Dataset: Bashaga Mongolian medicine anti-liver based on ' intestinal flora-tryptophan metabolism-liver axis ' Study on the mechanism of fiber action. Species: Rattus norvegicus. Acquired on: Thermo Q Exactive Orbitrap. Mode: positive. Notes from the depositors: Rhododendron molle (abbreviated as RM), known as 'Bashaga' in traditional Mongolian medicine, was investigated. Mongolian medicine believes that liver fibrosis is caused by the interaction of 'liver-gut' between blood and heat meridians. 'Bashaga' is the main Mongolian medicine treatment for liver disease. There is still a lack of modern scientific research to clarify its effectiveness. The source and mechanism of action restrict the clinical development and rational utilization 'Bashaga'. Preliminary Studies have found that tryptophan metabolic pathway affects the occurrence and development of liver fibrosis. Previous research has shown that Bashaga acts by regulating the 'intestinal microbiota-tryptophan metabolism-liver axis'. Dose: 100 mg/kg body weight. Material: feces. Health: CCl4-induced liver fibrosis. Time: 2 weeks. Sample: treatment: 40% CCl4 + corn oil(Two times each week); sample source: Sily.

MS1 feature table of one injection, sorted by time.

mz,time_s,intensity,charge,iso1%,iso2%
423.323,752,1.2e6,-,-,-
393.351,752,6.0e5,-,-,-
402.345,752,4.2e5,-,-,-
709.521,752,4.0e5,-,-,-
142.991,752,3.3e5,-,-,-
228.007,752,3.0e5,-,-,-
826.350,752,1.9e5,-,-,-
601.441,752,1.8e5,-,-,-
417.209,754,3.0e5,-,-,-
443.807,754,2.5e5,-,-,-
108.518,754,2.3e5,-,-,-
693.330,754,1.9e5,-,-,-
132.032,754,1.7e5,-,-,-
128.951,754,1.4e5,-,-,-
146.980,756,1.9e6,-,-,-
360.326,756,1.7e6,-,-,-
625.479,756,6.9e5,1,43,-
383.367,756,6.9e5,1,29,-
640.456,756,2.5e5,-,-,-
181.949,756,2.4e5,-,-,-
215.125,756,1.9e5,-,-,-
202.238,756,1.3e5,-,-,-
113.017,758,1.2e6,-,-,-
646.415,758,5.1e5,-,-,-
244.998,758,3.1e5,-,-,-
188.979,758,2.5e5,-,-,-
201.251,758,2.0e5,-,-,-
447.287,760,1.4e6,-,-,-
343.222,760,4.9e5,-,-,-
426.308,760,2.6e5,-,-,-
175.954,760,1.8e5,-,-,-
340.357,760,1.7e5,-,-,-
663.422,762,3.6e5,-,-,-
395.331,762,2.8e5,-,-,-
647.484,762,2.5e5,-,-,-
856.857,762,2.0e5,-,-,-
200.262,762,1.9e5,-,-,-
457.254,762,1.7e5,-,-,-
167.986,762,1.7e5,-,-,-
628.194,765,1.2e6,1,49,-
